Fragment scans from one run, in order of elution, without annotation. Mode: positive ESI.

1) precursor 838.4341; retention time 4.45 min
strong (>30%): 655.3162 654.3140 489.2346 374.2079 261.1219 233.1261
medium (5-30%): 838.4361 558.3293 490.2373 445.2449 394.1981 375.2086 332.1606 282.1787 281.1117 262.1233 229.1153 136.0695

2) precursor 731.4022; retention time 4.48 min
strong (>30%): 263.1372
medium (5-30%): 397.2440 350.1730 328.2220 264.1402 237.0881 215.1367 187.1402 185.0889 157.0919 86.0871
weak (<5%): 686.3420 415.2545 372.1900 351.1775 265.1398 217.1298 201.1208

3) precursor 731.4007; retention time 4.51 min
strong (>30%): 263.1378
medium (5-30%): 556.2405 555.2404 440.2173 360.1547 350.1717 327.1278 284.1945 264.1405 249.1232 223.0701 221.1259 217.1301 217.0981 215.1360 187.1394 120.0735 120.0605

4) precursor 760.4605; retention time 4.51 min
strong (>30%): 516.3558 431.2665 318.1801 217.1162
medium (5-30%): 760.4576 545.3508 544.3485 517.3588 432.2695 403.2690 397.2826 364.1874 329.2216 284.1933 227.1720 199.1775 120.0741 86.0870

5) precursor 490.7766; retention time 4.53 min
strong (>30%): 199.1777 136.0695
medium (5-30%): 431.2651 403.2716 318.1828 301.2278 284.1964 278.2088 239.1003 237.1203 227.1733 199.1040 181.0941 171.1090 137.0728 120.0739 119.0432 86.0870

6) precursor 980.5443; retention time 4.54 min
strong (>30%): 980.5453 437.2034
medium (5-30%): 905.5133 584.2712 545.3514 544.3494 517.3566 516.3553 438.2064 431.2656 403.2704 397.2802 340.1496 329.2215 318.1809 239.1009 227.1721 199.1045

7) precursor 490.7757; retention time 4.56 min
strong (>30%): 199.1780 136.0698 120.0737
medium (5-30%): 403.2693 318.1811 301.2235 284.1924 239.0987 237.1193 227.1736 222.0740 199.1034 181.0925 177.0998 171.1081 137.0725 119.0417 86.0874

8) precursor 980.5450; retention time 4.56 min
strong (>30%): 980.5450 437.2026
medium (5-30%): 641.2939 584.2694 545.3523 544.3485 517.3596 516.3544 438.2061 431.2648 397.2805 340.1508 329.2214 318.1815 239.1010 227.1730 199.1777 199.1047

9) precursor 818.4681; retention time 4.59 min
strong (>30%): 427.2907 328.2222 215.1358
medium (5-30%): 818.4708 687.3716 558.3306 491.2510 399.2965 392.1866 360.1566 329.2255 329.1791 261.1432 261.0898 243.1312 216.1394 216.0947 187.1397

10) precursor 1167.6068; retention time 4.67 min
strong (>30%): 302.1342
medium (5-30%): 460.2043 389.1675 303.1365 227.1001 185.0882
weak (<5%): 833.4233 813.4431 559.2716 496.3140 461.2124 390.1688 358.2123 328.2222 314.1363 215.1368 199.1048 187.0683

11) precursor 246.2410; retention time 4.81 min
strong (>30%): 246.2404
medium (5-30%): 228.2285 106.0792 102.0827 88.0660
weak (<5%): 202.2118

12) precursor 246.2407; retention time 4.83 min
strong (>30%): 246.2404
medium (5-30%): 228.2301 106.0786 88.0665
weak (<5%): 202.2118 102.0828

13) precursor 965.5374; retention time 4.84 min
strong (>30%): 965.5350 705.4012 574.3610 475.2927 362.2057 344.1966
medium (5-30%): 835.4421 834.4427 575.3629 556.3452 476.2920 461.2755 447.2985 443.2674 363.2092 345.1992 328.2228 231.1120

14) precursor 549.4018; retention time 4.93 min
strong (>30%): 549.4003
medium (5-30%): 547.2679 546.2719 413.3058
weak (<5%): 544.2613 532.3966 531.3929 518.2013 496.3554 414.3060 396.2945 395.2962 377.2809 269.1861 253.1927 175.1123 169.0958 158.0883

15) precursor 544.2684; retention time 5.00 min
strong (>30%): 544.2673
medium (5-30%): 542.2521
weak (<5%): 541.2418

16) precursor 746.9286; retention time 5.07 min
strong (>30%): 481.2811 480.2780 126.0154
medium (5-30%): 498.2886 482.2786 462.2674 356.2670 355.2628 337.2536
weak (<5%): 500.2896 499.2914 483.2827 464.2719 463.2716 338.2560 319.2411 128.0120 127.0184

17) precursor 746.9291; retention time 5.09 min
strong (>30%): 480.2779 126.0150
medium (5-30%): 499.2911 498.2883 482.2789 481.2808 462.2674 355.2632 337.2523
weak (<5%): 500.2890 483.2769 464.2728 463.2698 356.2661 338.2551 319.2417 208.0614 128.0115

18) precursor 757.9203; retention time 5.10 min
strong (>30%): 520.2700 480.2768 147.9983
medium (5-30%): 522.2720 521.2728 502.2578 498.2886 482.2812 481.2816 462.2665 355.2618 337.2519 126.0156
weak (<5%): 523.2775 499.2913 463.2708 356.2631 338.2569

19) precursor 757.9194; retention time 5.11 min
strong (>30%): 520.2703 480.2766 147.9986
medium (5-30%): 542.2519 522.2733 521.2740 502.2581 499.2950 498.2870 482.2778 481.2821 462.2683 356.2676 355.2646 337.2547 126.0156
weak (<5%): 503.2624 229.1542

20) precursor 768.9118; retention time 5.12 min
strong (>30%): 521.2722 520.2693 147.9987
medium (5-30%): 542.2526 522.2688 502.2567 480.2782
weak (<5%): 544.2524 543.2825 523.2699 503.2692 482.2772 355.2654 338.2635 209.1118

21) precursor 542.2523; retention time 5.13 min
strong (>30%): 542.2519
weak (<5%): 540.2421 524.2448 460.3109 459.3095

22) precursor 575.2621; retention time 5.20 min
strong (>30%): 575.2644
medium (5-30%): 492.3371 142.9332
weak (<5%): 474.3240 455.3060 144.9280

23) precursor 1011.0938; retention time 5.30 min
strong (>30%): 522.2860 464.2827
medium (5-30%): 524.2860 523.2889 505.2788 504.2756 486.2647 483.2954 482.2935 466.2848 465.2868
weak (<5%): 1000.6005 999.5963 506.2742 500.3039 487.2685 478.2991 339.2676

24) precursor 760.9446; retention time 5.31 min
strong (>30%): 522.2852 504.2756 486.2657 465.2873 464.2833
medium (5-30%): 523.2892 505.2786 488.2666 487.2675 482.2934 466.2827 339.2686 147.9984
weak (<5%): 524.2879 506.2805 215.1757 208.0603 201.1614

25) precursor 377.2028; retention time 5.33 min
strong (>30%): 377.2032
medium (5-30%): 360.1958 359.1921 122.9716 104.9598
weak (<5%): 375.1861 237.2195 149.1268 123.1091 121.0931 107.0779 102.9448 97.0928 97.0551 95.0758 93.0603 83.0766 81.0603

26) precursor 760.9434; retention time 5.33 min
strong (>30%): 522.2860 486.2650 465.2863 464.2824
medium (5-30%): 523.2888 505.2807 504.2757 487.2688 482.2931 466.2870 339.2668 147.9981
weak (<5%): 524.2862 506.2757 488.2653 215.1758 201.1613 126.0148

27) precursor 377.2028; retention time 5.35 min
strong (>30%): 377.2021 359.1920
medium (5-30%): 360.1943 122.9720 104.9597
weak (<5%): 361.2006 237.2211 135.1099 123.1095 121.0941 109.0948 107.0788 102.9454 97.0938 97.0579 93.0600 83.0781 81.0600

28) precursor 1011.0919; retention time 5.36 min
strong (>30%): 522.2859 465.2859 464.2833
medium (5-30%): 524.2877 523.2888 505.2790 504.2765 487.2672 486.2651 483.2945 482.2924 466.2841
weak (<5%): 1000.5984 999.6009 506.2775 501.3054 500.3029 339.2675

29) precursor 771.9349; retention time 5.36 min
strong (>30%): 522.2856 504.2749 486.2638 464.2821
medium (5-30%): 545.2742 544.2689 524.2905 523.2882 506.2775 505.2762 488.2652 487.2700 465.2849 147.9977
weak (<5%): 482.3003 339.2658 201.1602 126.0139

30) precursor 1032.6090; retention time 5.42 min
strong (>30%): 500.3034 464.2827
medium (5-30%): 501.3069 483.2958 482.2933 466.2841 465.2861
weak (<5%): 954.6602 953.6562 952.6546 544.2690 522.2856 502.3058 484.2942 467.2855 417.3371 399.3264 339.2686

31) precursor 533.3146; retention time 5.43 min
strong (>30%): 400.3288 399.3257
medium (5-30%): 418.3402 417.3360 255.2087
weak (<5%): 401.3319 381.3144 305.2467 291.2294 253.1933 241.1920 227.1762 215.1768 213.1604 199.1443 161.1273 159.1123 145.0959

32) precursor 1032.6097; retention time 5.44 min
strong (>30%): 464.2830
medium (5-30%): 501.3076 500.3046 483.2964 482.2935 466.2853 465.2869
weak (<5%): 953.6620 952.6575 544.2674 522.2857 502.3065 484.2935 467.2860 418.3398 417.3364 399.3263 339.2664

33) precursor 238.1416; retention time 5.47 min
strong (>30%): 178.1190
medium (5-30%): 238.1399 179.1225 148.0714 137.0890 136.1067 109.0559
weak (<5%): 162.0890 150.1215 149.0765 137.1116 136.0695 120.0756 119.0786 109.0928 108.0729 107.0670 107.0434

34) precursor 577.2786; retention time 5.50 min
strong (>30%): 577.2779
medium (5-30%): 142.9338
weak (<5%): 575.2615 538.2542 458.3343 457.3296 160.9444

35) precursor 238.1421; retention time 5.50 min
strong (>30%): 178.1184
medium (5-30%): 238.1420 179.1212 148.0704 137.0909 136.1061 121.0809 119.0771 109.0567
weak (<5%): 180.1271 150.1225 149.0754 109.0954 108.0713 107.0630 95.0416 94.0579 91.0462

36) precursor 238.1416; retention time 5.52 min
strong (>30%): 178.1189
medium (5-30%): 238.1413 179.1215 148.0710 136.1062
weak (<5%): 162.0854 150.1216 149.0707 137.0904 136.0728 135.0983 121.0823 119.0781 109.0558 108.0728 94.0570

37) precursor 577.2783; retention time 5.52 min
strong (>30%): 577.2784
medium (5-30%): 142.9323
weak (<5%): 575.2527 458.3367 457.3294 419.3124 401.3017

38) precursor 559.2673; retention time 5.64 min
strong (>30%): 559.2681
medium (5-30%): 142.9331
weak (<5%): 557.2517 476.3413 458.3295 457.3249 160.9462 144.9294

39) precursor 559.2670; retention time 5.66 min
strong (>30%): 559.2678
medium (5-30%): 142.9327
weak (<5%): 160.9440 144.9300

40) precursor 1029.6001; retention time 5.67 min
strong (>30%): 497.2937 417.3365
medium (5-30%): 869.6837 516.3079 515.3034 498.2968 436.3504 435.3471 418.3401 400.3305 399.3259
weak (<5%): 950.6458 949.6415 870.6884 517.3069 499.2922 419.3424 381.3138

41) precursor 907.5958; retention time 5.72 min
strong (>30%): 497.2921 418.3394 417.3363 399.3253
medium (5-30%): 516.3088 515.3026 498.2949 479.2824 461.2740 436.3508 435.3465 400.3290 381.3153
weak (<5%): 499.2960 480.2878 419.3400 382.3205 363.3038

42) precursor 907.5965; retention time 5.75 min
strong (>30%): 497.2928 418.3380 417.3354 399.3251
medium (5-30%): 516.3034 515.3046 498.2966 480.2806 479.2834 462.2724 461.2732 436.3487 435.3453 400.3288 382.3169 381.3157 363.2989 357.2789

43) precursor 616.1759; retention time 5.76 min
strong (>30%): 616.1771
medium (5-30%): 614.1825 560.2708 559.2687 558.1658 557.1634 539.9995 164.9162
weak (<5%): 559.1754 558.0209 555.1790 545.2582 498.1414 477.9947 475.9913 393.9672 373.9609 142.9346

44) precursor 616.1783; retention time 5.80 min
strong (>30%): 616.1766 557.1640
medium (5-30%): 614.1790 559.2686 558.1666 547.2685
weak (<5%): 561.2678 560.2703 559.1732 558.0153 556.1805 555.1690 548.2703 540.0023 413.9729 217.0275 164.9171 142.9323

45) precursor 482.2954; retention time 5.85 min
strong (>30%): 401.3406 215.1766 201.1613
medium (5-30%): 479.3849 464.2802 402.3453 399.3267 255.2098 243.2091 203.1765 189.1592 163.1417 161.1269 149.1261 147.1104 126.0157 121.0947 109.0933

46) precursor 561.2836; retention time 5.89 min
strong (>30%): 561.2839
medium (5-30%): 142.9328
weak (<5%): 559.2654 541.2574 160.9446 144.9288

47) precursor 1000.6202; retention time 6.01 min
strong (>30%): 466.2990 401.3416
medium (5-30%): 484.3083 482.3012 481.2983 468.2999 467.3019 402.3448 341.2838
weak (<5%): 921.6687 920.6633 485.3130 483.3009 469.3008 403.3482 383.3317 323.2725 126.0152

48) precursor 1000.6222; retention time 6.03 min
strong (>30%): 466.2992 401.3414
medium (5-30%): 484.3084 482.3016 481.2983 468.2998 467.3021 402.3451 341.2834
weak (<5%): 920.6643 485.3123 483.2994 469.3018 463.2859 403.3483 383.3304 323.2737 126.0155

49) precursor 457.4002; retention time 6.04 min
strong (>30%): 457.3997 398.3266 116.0635
medium (5-30%): 399.3280 380.3145 158.0763 112.0687
weak (<5%): 455.3841 400.3320 381.3184 336.3277 334.3083 282.2792 280.2292 217.1528 175.1386 159.0790 117.0657

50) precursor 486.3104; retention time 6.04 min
strong (>30%): 466.2984 341.2834 323.2726 126.0154
medium (5-30%): 467.3015 342.2864 324.2761 213.1606 208.0609 203.1758 189.1600 177.1233 163.1435 161.1276 149.1270 147.1113 135.1107 121.0941

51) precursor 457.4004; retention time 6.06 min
strong (>30%): 457.4001 398.3267 116.0634
medium (5-30%): 399.3295 381.3190 380.3153 158.0762 112.0681
weak (<5%): 400.3320 354.3376 334.3103 282.2770 175.1395 159.0802 117.0669 114.0476 97.0925 88.0669

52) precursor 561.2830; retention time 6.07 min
strong (>30%): 561.2825
medium (5-30%): 142.9332
weak (<5%): 559.2687 540.2693 526.3090 522.2509 160.9444 144.9284

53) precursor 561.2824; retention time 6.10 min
strong (>30%): 561.2830 142.9327
weak (<5%): 559.2578 540.2667 528.3090 459.3483 442.3364 441.3333 349.2880 160.9457 147.9985 144.9320 122.0215

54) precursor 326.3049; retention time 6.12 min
strong (>30%): 308.2938 290.2826 278.2817
medium (5-30%): 309.2999 291.2882 97.0922 96.0729
weak (<5%): 95.0779 93.0618

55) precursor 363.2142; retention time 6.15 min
strong (>30%): 363.2118
medium (5-30%): 361.2312 253.1949 215.1756 159.1129 147.1122 133.0933
weak (<5%): 281.2267 255.2079 179.1395 123.0727 121.0942 105.0601

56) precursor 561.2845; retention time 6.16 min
strong (>30%): 561.2844 142.9330
medium (5-30%): 441.3369 160.9448
weak (<5%): 559.2726 528.3178 442.3408 349.2867 169.0418 144.9277 143.9347

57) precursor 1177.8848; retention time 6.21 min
strong (>30%): 358.2818 357.2789
medium (5-30%): 375.2889 359.2849 339.2675
weak (<5%): 786.5956 785.5921 749.5709 393.2995 376.2924 357.8154 340.2711 321.2569 275.1994 243.2083 215.1765

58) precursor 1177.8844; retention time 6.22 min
strong (>30%): 358.2819 357.2788
medium (5-30%): 375.2891
weak (<5%): 786.5950 785.5920 393.2998 376.2924 359.2849 340.2712 339.2679 243.2084

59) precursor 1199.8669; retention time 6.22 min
strong (>30%): 415.2820
medium (5-30%): 434.2961 433.2926 416.2855
weak (<5%): 808.5774 807.5741 611.9302 611.4282 417.2885

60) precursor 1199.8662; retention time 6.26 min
strong (>30%): 415.2820
medium (5-30%): 807.5740 434.2953 433.2924 416.2855
weak (<5%): 808.5776 611.9309 611.4283 417.2883

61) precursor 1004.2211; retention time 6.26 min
strong (>30%): 415.2819
medium (5-30%): 434.2950 433.2924 416.2857
weak (<5%): 808.5762 807.5748 612.4289 611.9285 611.4282 417.2881 357.2769

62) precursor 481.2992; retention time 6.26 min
strong (>30%): 466.2981 437.2639 401.3442 126.0152
medium (5-30%): 438.2654 384.3337 383.3301 365.3174 341.2855 323.2703 215.1769 213.1602 201.1622 187.1426 161.1277 149.1274 116.0633 95.0764

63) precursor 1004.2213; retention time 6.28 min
strong (>30%): 415.2818
medium (5-30%): 434.2958 433.2927 416.2852
weak (<5%): 808.5787 807.5741 612.4321 611.9297 611.4262 417.2880 357.2781

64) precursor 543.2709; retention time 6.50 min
strong (>30%): 543.2731 142.9327
medium (5-30%): 442.3403 200.9499 120.0737
weak (<5%): 541.2604 460.3548 443.3559 441.3350 323.2750 182.0807 144.9277 136.0719

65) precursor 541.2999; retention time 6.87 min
strong (>30%): 142.9326
medium (5-30%): 541.2991 459.3439 200.9494 160.9444
weak (<5%): 441.3313 423.3219

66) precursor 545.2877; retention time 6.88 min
strong (>30%): 545.2881 142.9330
medium (5-30%): 144.9289
weak (<5%): 543.2787 160.9424 143.9348

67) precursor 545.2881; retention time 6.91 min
strong (>30%): 545.2883 142.9328
medium (5-30%): 144.9299
weak (<5%): 543.2735 160.9432

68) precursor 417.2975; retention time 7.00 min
strong (>30%): 417.2970
medium (5-30%): 399.2905

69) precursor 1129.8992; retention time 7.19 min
strong (>30%): 359.2942
medium (5-30%): 360.2975 341.2832
weak (<5%): 361.3007 342.2871 323.2726 263.1987 249.1828 245.2245 237.1823 223.1663 209.1505 195.1344 191.1758 177.1596 169.1177 163.1438 149.1275

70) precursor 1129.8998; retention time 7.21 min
strong (>30%): 359.2942
medium (5-30%): 360.2977 341.2830
weak (<5%): 361.3020 342.2878 323.2728 263.1997 249.1818 245.2249 237.1833 223.1675 209.1505 195.1342 191.1754 177.1591 169.1176 163.1433 149.1277

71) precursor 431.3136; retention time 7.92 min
strong (>30%): 431.3141
medium (5-30%): 373.2121 90.9679
weak (<5%): 301.1447 158.9608

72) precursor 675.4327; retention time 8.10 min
strong (>30%): 349.2106
medium (5-30%): 350.2153 184.0680
weak (<5%): 375.2217 351.2135 336.9250

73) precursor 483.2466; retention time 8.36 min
strong (>30%): 483.2476 465.2360 124.9305
medium (5-30%): 467.2386 466.2408 184.8867 142.9432
weak (<5%): 481.2437

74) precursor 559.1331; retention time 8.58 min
strong (>30%): 559.1307
medium (5-30%): 184.8848

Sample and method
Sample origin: Kyphosus vaigiensis
Mass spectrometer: maXis
Preparation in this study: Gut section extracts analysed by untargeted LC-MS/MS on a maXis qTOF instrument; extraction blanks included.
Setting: farmed
Treatment: Gracilaria diet
Material: gut (foregut or midgut)
Study: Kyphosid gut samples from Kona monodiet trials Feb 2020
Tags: fish, seaweed, digestion, metabolomics
